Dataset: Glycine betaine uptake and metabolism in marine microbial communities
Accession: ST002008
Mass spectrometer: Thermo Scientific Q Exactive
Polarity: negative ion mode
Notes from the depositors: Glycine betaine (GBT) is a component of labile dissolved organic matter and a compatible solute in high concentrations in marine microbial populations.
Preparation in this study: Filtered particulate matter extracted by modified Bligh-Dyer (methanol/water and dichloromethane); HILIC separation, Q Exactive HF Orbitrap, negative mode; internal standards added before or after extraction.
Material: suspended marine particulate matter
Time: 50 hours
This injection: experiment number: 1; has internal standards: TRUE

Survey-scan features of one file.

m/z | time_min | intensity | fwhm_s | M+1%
150.0300 | 14.57 | 1.2e5 | 13 | -
68.0130 | 14.59 | 6.5e5 | 10 | -
210.0591 | 14.60 | 1.8e5 | 29 | -
114.0186 | 14.60 | 1.5e5 | 10 | -
96.0556 | 14.60 | 1.3e5 | 15 | -
76.0028 | 14.60 | 1.2e5 | 10 | -
174.0667 | 14.60 | 1.2e5 | 11 | -
108.0556 | 14.62 | 8.9e4 | 6 | -
87.0188 | 14.63 | 1.6e5 | 14 | -
131.0354 | 14.65 | 6.2e5 | 9 | -
130.0400 | 14.65 | 4.7e5 | 15 | -
198.0781 | 14.65 | 2.1e5 | 27 | -
172.0622 | 14.65 | 2.0e5 | 30 | -
120.0556 | 14.67 | 5.9e5 | 5 | -
171.0668 | 14.67 | 4.9e5 | 7 | -
157.0512 | 14.67 | 4.6e5 | 10 | -
121.0509 | 14.67 | 4.4e5 | 10 | -
186.0780 | 14.67 | 3.9e5 | 13 | -
216.0889 | 14.67 | 2.0e5 | 17 | -
146.0715 | 14.67 | 2.0e5 | 31 | -
175.0242 | 14.67 | 1.8e5 | 10 | -
117.9276 | 14.68 | 7.6e4 | 6 | -
138.0663 | 14.70 | 2.7e5 | 25 | -
166.0536 | 14.70 | 1.3e5 | 31 | -
112.9981 | 14.70 | 1.1e5 | 15 | -
210.0783 | 14.75 | 1.5e5 | 23 | -
222.9147 | 14.76 | 1.5e5 | 58 | -
214.9334 | 14.76 | 1.2e5 | 13 | -
176.9318 | 14.78 | 1.0e5 | 10 | -
88.0028 | 14.79 | 1.5e5 | 15 | -
96.0556 | 14.79 | 1.0e5 | 8 | -
227.9608 | 14.81 | 2.1e5 | 14 | -
101.0233 | 14.81 | 9.5e4 | 9 | -
238.8699 | 14.83 | 9.7e4 | 7 | -
174.9736 | 14.83 | 6.9e4 | 8 | -
225.0891 | 14.84 | 1.2e5 | 9 | -
133.9841 | 14.86 | 9.0e4 | 7 | -
60.9797 | 14.87 | 4.0e5 | 12 | -
240.8708 | 14.87 | 1.6e5 | 19 | -
157.0512 | 14.91 | 4.2e5 | 4 | -
283.2645 | 14.91 | 2.9e5 | 21 | -
166.0615 | 14.91 | 1.2e5 | 11 | -
272.9246 | 14.91 | 9.9e4 | 7 | -
117.9276 | 14.91 | 7.7e4 | 10 | -
117.0184 | 14.94 | 1.5e5 | 37 | -
304.9209 | 14.94 | 9.0e4 | 14 | -
60.8696 | 14.96 | 6.6e5 | 21 | -
105.9348 | 14.96 | 1.4e5 | 54 | -
72.0079 | 14.97 | 1.2e5 | 8 | -
122.0349 | 14.99 | 7.0e5 | 4 | -
131.0354 | 14.99 | 6.7e5 | 5 | -
82.0286 | 14.99 | 6.6e5 | 4 | -
82.0399 | 14.99 | 5.7e5 | 4 | -
159.0669 | 14.99 | 5.4e5 | 5 | -
120.0557 | 14.99 | 5.4e5 | 5 | -
133.0510 | 14.99 | 5.4e5 | 6 | -
107.0240 | 14.99 | 4.9e5 | 5 | -
123.0553 | 14.99 | 4.8e5 | 4 | -
157.0512 | 14.99 | 4.5e5 | 5 | -
124.0506 | 14.99 | 4.4e5 | 4 | -
108.0192 | 14.99 | 4.3e5 | 10 | -
110.0348 | 14.99 | 4.2e5 | 6 | -
175.0619 | 14.99 | 4.1e5 | 4 | -
162.0665 | 14.99 | 4.0e5 | 5 | -
95.0240 | 14.99 | 3.7e5 | 10 | -
186.0780 | 14.99 | 3.7e5 | 6 | -
97.0396 | 14.99 | 3.5e5 | 4 | -
177.0775 | 14.99 | 3.3e5 | 13 | -
189.0776 | 14.99 | 2.9e5 | 36 | -
187.0620 | 14.99 | 2.8e5 | 6 | -
138.0664 | 14.99 | 2.6e5 | 4 | -
99.0188 | 14.99 | 2.6e5 | 13 | -
202.0731 | 14.99 | 2.5e5 | 6 | -
137.0347 | 14.99 | 2.3e5 | 8 | -
125.0346 | 14.99 | 2.1e5 | 7 | -
173.0462 | 14.99 | 1.5e5 | 13 | -
210.0782 | 14.99 | 1.5e5 | 7 | -
118.0400 | 15.00 | 3.9e5 | 4 | -
161.0461 | 15.00 | 1.8e5 | 7 | -
61.0016 | 15.02 | 7.1e5 | 5 | -
87.0188 | 15.02 | 1.1e5 | 7 | -
174.9737 | 15.04 | 9.2e4 | 11 | -
61.0075 | 15.05 | 1.6e5 | 7 | -
171.1383 | 15.05 | 1.2e5 | 13 | -
114.9351 | 15.08 | 1.8e5 | 8 | -
304.9204 | 15.12 | 1.1e5 | 5 | -
203.9286 | 15.12 | 9.2e4 | 11 | -
176.9320 | 15.12 | 8.7e4 | 10 | -
101.0233 | 15.13 | 8.0e4 | 15 | -
60.9568 | 15.15 | 2.1e5 | 8 | -
78.9176 | 15.15 | 7.2e4 | 7 | -
60.9841 | 15.16 | 7.0e5 | 6 | -
198.9556 | 15.16 | 1.1e5 | 16 | -
94.9919 | 15.18 | 1.0e5 | 10 | -
61.0021 | 15.20 | 5.7e5 | 6 | -
338.8962 | 15.20 | 8.5e4 | 5 | -
227.9578 | 15.21 | 1.9e5 | 49 | -
202.0731 | 15.21 | 1.8e5 | 9 | -
189.0776 | 15.21 | 1.3e5 | 9 | -
187.0618 | 15.21 | 1.2e5 | 9 | -
173.0826 | 15.21 | 9.4e4 | 11 | -
132.9834 | 15.23 | 4.0e5 | 102 | -
188.9539 | 15.23 | 1.5e5 | 101 | -
171.1384 | 15.23 | 9.8e4 | 9 | -
166.0536 | 15.24 | 1.4e5 | 24 | -
134.9810 | 15.24 | 1.2e5 | 51 | -
114.9350 | 15.26 | 1.6e5 | 9 | -
256.9469 | 15.26 | 1.2e5 | 15 | -
125.8991 | 15.26 | 1.0e5 | 7 | -
214.9334 | 15.28 | 1.2e5 | 40 | -
304.9208 | 15.28 | 1.0e5 | 8 | -
61.0096 | 15.31 | 1.7e5 | 21 | -
114.9349 | 15.32 | 1.4e5 | 10 | -
236.9147 | 15.34 | 8.8e4 | 9 | -
141.0005 | 15.34 | 8.3e4 | 24 | -
214.0803 | 15.42 | 1.6e5 | 38 | -
122.9664 | 15.42 | 1.1e5 | 15 | -
171.0669 | 15.43 | 5.5e5 | 10 | -
118.0400 | 15.43 | 5.2e5 | 15 | -
157.0512 | 15.43 | 5.2e5 | 16 | -
130.0401 | 15.43 | 4.6e5 | 17 | -
93.0083 | 15.43 | 2.5e5 | 13 | -
116.0244 | 15.43 | 2.2e5 | 5 | -
60.9788 | 15.43 | 2.2e5 | 7 | -
84.0079 | 15.43 | 1.7e5 | 18 | -
184.0622 | 15.43 | 1.6e5 | 11 | -
94.0287 | 15.43 | 1.4e5 | 13 | -
210.0591 | 15.45 | 2.0e5 | 35 | -
119.0241 | 15.45 | 1.6e5 | 12 | -
135.0555 | 15.45 | 1.2e5 | 17 | -
129.0912 | 15.45 | 1.1e5 | 8 | -
162.9594 | 15.45 | 9.5e4 | 15 | -
108.0192 | 15.46 | 2.9e5 | 10 | -
100.0393 | 15.46 | 1.6e5 | 6 | -
72.0079 | 15.46 | 1.4e5 | 6 | -
114.0186 | 15.46 | 1.4e5 | 28 | -
245.9140 | 15.46 | 1.3e5 | 18 | -
96.0556 | 15.46 | 1.2e5 | 8 | -
133.0510 | 15.48 | 4.2e5 | 16 | -
159.0669 | 15.48 | 3.3e5 | 17 | -
175.0619 | 15.48 | 2.8e5 | 13 | -
198.0781 | 15.48 | 2.5e5 | 14 | -
190.0730 | 15.48 | 1.6e5 | 19 | -
60.9740 | 15.48 | 1.4e5 | 6 | -
116.9334 | 15.48 | 8.0e4 | 14 | -
107.0433 | 15.50 | 3.1e5 | 17 | -
107.0240 | 15.50 | 2.9e5 | 10 | -
172.0623 | 15.50 | 2.7e5 | 8 | -
161.0462 | 15.50 | 2.2e5 | 8 | -
160.0508 | 15.50 | 2.1e5 | 12 | -
202.0731 | 15.50 | 2.1e5 | 9 | -
125.0346 | 15.50 | 2.1e5 | 10 | -
173.0461 | 15.50 | 1.9e5 | 21 | -
133.0397 | 15.50 | 1.8e5 | 13 | -
111.0189 | 15.50 | 1.8e5 | 15 | -
188.0571 | 15.50 | 1.5e5 | 12 | -
201.0778 | 15.50 | 1.4e5 | 10 | -
183.0669 | 15.50 | 1.4e5 | 8 | -
158.0466 | 15.50 | 1.3e5 | 8 | -
191.0570 | 15.50 | 1.2e5 | 9 | -
178.0617 | 15.50 | 1.1e5 | 6 | -
115.0390 | 15.50 | 1.1e5 | 32 | -
84.0192 | 15.50 | 9.5e4 | 12 | -
143.9148 | 15.51 | 1.3e5 | 12 | -
138.0187 | 15.51 | 1.1e5 | 23 | -
138.0663 | 15.53 | 2.9e5 | 14 | -
121.0397 | 15.53 | 2.1e5 | 12 | -
210.0783 | 15.53 | 1.7e5 | 11 | -
216.0889 | 15.53 | 1.5e5 | 13 | -
133.0592 | 15.53 | 1.3e5 | 18 | -
134.0715 | 15.53 | 1.2e5 | 8 | -
174.0667 | 15.53 | 1.1e5 | 8 | -
198.9556 | 15.53 | 1.0e5 | 10 | -
194.9054 | 15.53 | 8.4e4 | 17 | -
190.9744 | 15.54 | 1.6e5 | 50 | -
200.0937 | 15.54 | 1.3e5 | 9 | -
133.9841 | 15.54 | 1.1e5 | 47 | -
61.0166 | 15.56 | 6.6e5 | 7 | -
99.9247 | 15.56 | 2.1e5 | 12 | -
158.9927 | 15.56 | 1.2e5 | 12 | -
117.9276 | 15.57 | 1.5e5 | 31 | -
213.0887 | 15.57 | 1.3e5 | 10 | -
112.9981 | 15.57 | 1.1e5 | 21 | -
131.0354 | 15.59 | 6.1e5 | 16 | -
90.0086 | 15.59 | 3.9e5 | 4 | -
144.0559 | 15.59 | 2.1e5 | 18 | -
146.0716 | 15.59 | 1.6e5 | 14 | -
60.9794 | 15.61 | 1.8e5 | 11 | -
94.9919 | 15.62 | 1.4e5 | 36 | -
60.9735 | 15.62 | 1.2e5 | 7 | -
146.0239 | 15.64 | 9.6e4 | 7 | -
61.0029 | 15.65 | 3.3e5 | 15 | -
141.0006 | 15.65 | 1.1e5 | 11 | -
100.0030 | 15.65 | 8.4e4 | 7 | -
87.0189 | 15.67 | 1.6e5 | 16 | -
265.9104 | 15.68 | 1.6e5 | 49 | -
215.0739 | 15.70 | 1.9e5 | 72 | -
105.9348 | 15.70 | 1.5e5 | 43 | -
89.0233 | 15.70 | 1.1e5 | 13 | -
60.8696 | 15.72 | 6.1e5 | 5 | -
190.9744 | 15.72 | 1.4e5 | 9 | -
214.9333 | 15.72 | 1.1e5 | 8 | -
253.9029 | 15.73 | 1.2e5 | 6 | -
248.9227 | 15.78 | 1.2e5 | 5 | -
123.9010 | 15.79 | 1.8e5 | 16 | -
157.0116 | 15.79 | 1.2e5 | 10 | -
61.0266 | 15.81 | 2.4e5 | 18 | -
227.9590 | 15.81 | 2.2e5 | 11 | -
198.0781 | 15.81 | 2.0e5 | 9 | -
205.1594 | 15.81 | 1.8e5 | 60 | -
66.0086 | 15.82 | 3.5e5 | 6 | -
111.0189 | 15.82 | 1.7e5 | 6 | -
166.0616 | 15.82 | 1.7e5 | 8 | -
190.0729 | 15.82 | 1.6e5 | 8 | -
152.0457 | 15.82 | 1.5e5 | 11 | -
85.0283 | 15.82 | 1.3e5 | 4 | -
61.0027 | 15.84 | 4.3e5 | 12 | -
165.0186 | 15.84 | 3.7e5 | 14 | -
92.0494 | 15.84 | 1.9e5 | 38 | -
256.9468 | 15.86 | 1.3e5 | 22 | -
61.0173 | 15.87 | 4.3e5 | 16 | -
60.9785 | 15.87 | 3.2e5 | 17 | -
60.9783 | 15.87 | 2.6e5 | 25 | -
133.0397 | 15.87 | 1.5e5 | 8 | -
146.0351 | 15.87 | 1.2e5 | 12 | -
61.0165 | 15.89 | 5.0e5 | 14 | -
61.0272 | 15.89 | 2.9e5 | 34 | -
60.9738 | 15.89 | 2.0e5 | 14 | -
88.0028 | 15.89 | 1.7e5 | 13 | -
213.0883 | 15.89 | 1.4e5 | 6 | -
103.9978 | 15.89 | 1.2e5 | 12 | -
304.9206 | 15.90 | 1.4e5 | 25 | -
89.0233 | 15.92 | 9.7e4 | 8 | -
117.0182 | 15.94 | 1.6e5 | 6 | -
80.0106 | 15.95 | 1.9e5 | 36 | -
112.9845 | 15.95 | 1.6e5 | 17 | -
123.9011 | 15.97 | 1.3e5 | 8 | -
265.9103 | 15.97 | 1.3e5 | 19 | -
101.0233 | 15.97 | 1.2e5 | 16 | -
107.0240 | 15.98 | 4.6e5 | 9 | -
175.0619 | 15.98 | 4.3e5 | 12 | -
177.0776 | 15.98 | 2.7e5 | 13 | -
76.0028 | 15.98 | 2.3e5 | 9 | -
114.9352 | 15.98 | 1.7e5 | 119 | -
191.0569 | 15.98 | 1.4e5 | 8 | -
113.0346 | 15.98 | 1.4e5 | 11 | -
96.0080 | 15.98 | 1.4e5 | 17 | -
184.0623 | 15.98 | 1.2e5 | 19 | -
93.0083 | 16.00 | 2.5e5 | 7 | -
60.9668 | 16.01 | 6.7e5 | 5 | -
116.9275 | 16.01 | 4.5e5 | 75 | -
94.0036 | 16.01 | 2.3e5 | 6 | -
67.0290 | 16.01 | 2.1e5 | 5 | -
116.0244 | 16.01 | 1.7e5 | 9 | -
214.0801 | 16.01 | 1.5e5 | 41 | -
66.0086 | 16.05 | 6.9e5 | 9 | -
120.0557 | 16.05 | 6.5e5 | 9 | -
133.0510 | 16.05 | 3.9e5 | 9 | -
108.0193 | 16.05 | 3.8e5 | 9 | -
147.0667 | 16.05 | 3.6e5 | 9 | -
61.0269 | 16.05 | 3.4e5 | 15 | -
138.0663 | 16.05 | 2.9e5 | 21 | -
125.0346 | 16.05 | 2.6e5 | 14 | -
111.0189 | 16.05 | 2.2e5 | 11 | -
202.0732 | 16.05 | 1.9e5 | 23 | -
61.0368 | 16.05 | 1.7e5 | 21 | -
210.0784 | 16.05 | 1.5e5 | 7 | -
164.0458 | 16.05 | 1.4e5 | 10 | -
119.0240 | 16.05 | 1.2e5 | 5 | -
131.0354 | 16.06 | 6.9e5 | 8 | -
134.0350 | 16.06 | 6.5e5 | 8 | -
82.0287 | 16.06 | 6.5e5 | 9 | -
82.0399 | 16.06 | 5.8e5 | 8 | -
130.0401 | 16.06 | 5.8e5 | 8 | -
157.0512 | 16.06 | 5.4e5 | 9 | -
118.0400 | 16.06 | 5.4e5 | 8 | -
171.0669 | 16.06 | 5.3e5 | 8 | -
81.0446 | 16.06 | 5.3e5 | 8 | -
110.0349 | 16.06 | 4.8e5 | 5 | -
162.0666 | 16.06 | 4.6e5 | 10 | -
186.0781 | 16.06 | 4.5e5 | 8 | -
111.0553 | 16.06 | 4.4e5 | 9 | -
65.9972 | 16.06 | 4.2e5 | 9 | -
121.0397 | 16.06 | 3.5e5 | 11 | -
189.0777 | 16.06 | 3.3e5 | 11 | -
149.0460 | 16.06 | 3.0e5 | 21 | -
134.0714 | 16.06 | 2.1e5 | 8 | -
133.0397 | 16.06 | 2.1e5 | 19 | -
96.0556 | 16.06 | 2.0e5 | 8 | -
173.0826 | 16.06 | 1.9e5 | 20 | -
160.0621 | 16.06 | 1.4e5 | 8 | -
286.8884 | 16.06 | 9.8e4 | 8 | -
129.0912 | 16.08 | 1.3e5 | 34 | -
92.0495 | 16.09 | 1.6e5 | 12 | -
190.9744 | 16.09 | 1.6e5 | 20 | -
244.9034 | 16.11 | 1.5e5 | 11 | -
60.8696 | 16.12 | 6.6e5 | 10 | -
153.9053 | 16.12 | 1.0e5 | 6 | -
304.9210 | 16.12 | 1.0e5 | 7 | -
227.9563 | 16.14 | 2.2e5 | 66 | -
80.0105 | 16.15 | 1.9e5 | 30 | -
133.9841 | 16.15 | 1.1e5 | 7 | -
253.9028 | 16.19 | 1.6e5 | 27 | -
112.9981 | 16.19 | 1.4e5 | 16 | -
249.9703 | 16.19 | 1.4e5 | 12 | -
89.0232 | 16.19 | 1.2e5 | 6 | -
61.9982 | 16.20 | 2.3e5 | 10 | -
160.0509 | 16.23 | 2.2e5 | 11 | -
173.0462 | 16.23 | 2.1e5 | 13 | -
185.0826 | 16.23 | 1.7e5 | 10 | -
146.0351 | 16.23 | 1.6e5 | 8 | -
98.9657 | 16.23 | 1.5e5 | 15 | -
112.9845 | 16.23 | 1.5e5 | 13 | -
61.0172 | 16.25 | 6.1e5 | 10 | -
61.0268 | 16.25 | 3.2e5 | 8 | -
108.0555 | 16.26 | 1.3e5 | 7 | -
120.0557 | 16.28 | 6.8e5 | 10 | -
131.0353 | 16.28 | 6.3e5 | 10 | -
173.0825 | 16.28 | 2.2e5 | 23 | -
119.0240 | 16.28 | 1.9e5 | 8 | -
222.9147 | 16.28 | 1.7e5 | 33 | -
135.0555 | 16.28 | 1.4e5 | 8 | -
228.0888 | 16.28 | 1.4e5 | 9 | -
92.0243 | 16.30 | 6.8e5 | 7 | -
136.0507 | 16.30 | 6.1e5 | 8 | -
134.0350 | 16.30 | 5.1e5 | 9 | -
150.0664 | 16.30 | 3.9e5 | 10 | -
66.0085 | 16.30 | 3.8e5 | 14 | -
107.0240 | 16.30 | 3.7e5 | 5 | -
99.0189 | 16.30 | 2.6e5 | 15 | -
108.0192 | 16.30 | 2.4e5 | 20 | -
125.0346 | 16.30 | 2.4e5 | 5 | -
69.0082 | 16.30 | 1.8e5 | 9 | -
76.0028 | 16.30 | 1.7e5 | 9 | -
166.0616 | 16.30 | 1.6e5 | 8 | -
171.1383 | 16.30 | 1.4e5 | 24 | -
82.0287 | 16.31 | 6.3e5 | 6 | -
86.0236 | 16.31 | 4.7e5 | 6 | -
265.9102 | 16.31 | 1.8e5 | 24 | -
111.0189 | 16.31 | 1.8e5 | 16 | -
134.0714 | 16.31 | 1.5e5 | 13 | -
138.0188 | 16.33 | 1.8e5 | 37 | -
248.9223 | 16.34 | 1.5e5 | 8 | -
117.0182 | 16.34 | 1.2e5 | 4 | -
110.0430 | 16.36 | 1.2e5 | 12 | -
245.9139 | 16.36 | 1.2e5 | 7 | -
101.0233 | 16.39 | 1.8e5 | 28 | -
129.0912 | 16.42 | 1.6e5 | 14 | -
163.0618 | 16.44 | 6.4e5 | 10 | -
122.0349 | 16.44 | 5.9e5 | 22 | -
146.0351 | 16.44 | 1.8e5 | 8 | -
152.0457 | 16.44 | 1.7e5 | 12 | -
159.0669 | 16.45 | 5.4e5 | 10 | -
161.0460 | 16.45 | 2.5e5 | 10 | -
216.0888 | 16.45 | 2.2e5 | 8 | -
172.0622 | 16.45 | 2.1e5 | 10 | -
164.0458 | 16.45 | 1.2e5 | 11 | -
101.0345 | 16.45 | 1.2e5 | 7 | -
90.0086 | 16.48 | 7.0e5 | 5 | -
93.0082 | 16.48 | 4.9e5 | 5 | -
187.0619 | 16.48 | 3.5e5 | 6 | -
202.0731 | 16.48 | 2.9e5 | 8 | -
160.0508 | 16.48 | 2.9e5 | 8 | -
119.0241 | 16.48 | 2.8e5 | 8 | -
133.0397 | 16.48 | 2.4e5 | 8 | -
116.0244 | 16.48 | 2.2e5 | 12 | -
210.0782 | 16.48 | 2.1e5 | 15 | -
184.0622 | 16.48 | 1.7e5 | 8 | -
156.0560 | 16.48 | 1.6e5 | 8 | -
174.0667 | 16.48 | 1.3e5 | 6 | -
162.9593 | 16.48 | 1.3e5 | 15 | -
339.9043 | 16.52 | 1.6e5 | 8 | -
225.0893 | 16.52 | 1.5e5 | 6 | -
166.0536 | 16.52 | 1.5e5 | 8 | -
173.0461 | 16.53 | 2.0e5 | 9 | -
105.9348 | 16.53 | 1.7e5 | 21 | -
92.0494 | 16.55 | 1.4e5 | 14 | -
61.0036 | 16.58 | 2.6e5 | 22 | -
61.9983 | 16.59 | 2.4e5 | 18 | -
138.0187 | 16.59 | 1.7e5 | 16 | -
214.9334 | 16.59 | 1.4e5 | 41 | -
256.9467 | 16.59 | 1.4e5 | 17 | -
61.0269 | 16.64 | 2.9e5 | 24 | -
133.9842 | 16.64 | 1.5e5 | 27 | -
249.9702 | 16.64 | 1.5e5 | 9 | -
133.0510 | 16.66 | 6.5e5 | 8 | -
157.0512 | 16.66 | 6.4e5 | 8 | -
175.0618 | 16.66 | 6.2e5 | 5 | -
189.0777 | 16.66 | 4.7e5 | 5 | -
150.0664 | 16.66 | 4.7e5 | 5 | -
186.0781 | 16.66 | 4.0e5 | 5 | -
124.0506 | 16.66 | 3.8e5 | 5 | -
144.0558 | 16.66 | 3.6e5 | 7 | -
198.0781 | 16.66 | 3.4e5 | 17 | -
121.0396 | 16.66 | 3.3e5 | 8 | -
190.0730 | 16.66 | 2.8e5 | 5 | -
238.9486 | 16.66 | 2.8e5 | 52 | -
173.0461 | 16.66 | 2.6e5 | 15 | -
173.0826 | 16.66 | 2.6e5 | 7 | -
93.0083 | 16.66 | 2.6e5 | 10 | -
